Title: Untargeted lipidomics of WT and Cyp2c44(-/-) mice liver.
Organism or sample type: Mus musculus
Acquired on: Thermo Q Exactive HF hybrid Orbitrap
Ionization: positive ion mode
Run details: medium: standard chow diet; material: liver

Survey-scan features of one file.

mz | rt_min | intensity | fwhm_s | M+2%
812.457 | 5.03 | 1.1e6 | 10 | -
678.399 | 5.03 | 9.8e5 | 18 | -
736.522 | 5.03 | 9.5e5 | 6 | -
302.306 | 5.05 | 8.4e6 | 12 | -
740.436 | 5.05 | 3.9e6 | 9 | 9
754.452 | 5.05 | 3.4e6 | 8 | -
333.243 | 5.05 | 1.9e6 | 4 | -
998.509 | 5.05 | 1.8e6 | 26 | 18
596.372 | 5.05 | 1.2e6 | 4 | -
650.368 | 5.05 | 1.1e6 | 6 | -
323.258 | 5.05 | 9.6e5 | 12 | -
427.342 | 5.05 | 9.6e5 | 8 | -
504.308 | 5.06 | 5.5e6 | 6 | -
610.373 | 5.06 | 1.7e6 | 8 | -
692.496 | 5.06 | 1.4e6 | 7 | -
444.368 | 5.06 | 1.4e6 | 14 | -
277.216 | 5.08 | 1.5e6 | 8 | -
666.399 | 5.10 | 2.6e6 | 6 | -
534.320 | 5.10 | 1.6e6 | 5 | -
528.308 | 5.10 | 1.6e6 | 5 | -
690.400 | 5.10 | 1.2e6 | 11 | -
624.388 | 5.10 | 1.2e6 | 9 | -
664.384 | 5.10 | 9.6e5 | 9 | -
303.232 | 5.12 | 8.4e6 | 5 | -
256.227 | 5.12 | 4.6e6 | 5 | -
314.269 | 5.12 | 2.2e6 | 5 | -
367.321 | 5.12 | 1.7e6 | 8 | -
648.469 | 5.12 | 1.6e6 | 7 | -
704.415 | 5.12 | 1.6e6 | 8 | -
357.241 | 5.12 | 1.1e6 | 4 | -
480.345 | 5.12 | 1.0e6 | 4 | -
468.344 | 5.12 | 9.8e5 | 4 | -
384.347 | 5.14 | 7.9e6 | 6 | -
572.371 | 5.14 | 6.8e6 | 5 | -
408.324 | 5.14 | 2.8e6 | 5 | -
313.274 | 5.14 | 1.8e6 | 6 | -
331.226 | 5.14 | 1.2e6 | 8 | -
902.541 | 5.14 | 9.7e5 | 16 | -
202.216 | 5.15 | 2.5e6 | 76 | -
698.389 | 5.15 | 2.4e6 | 7 | -
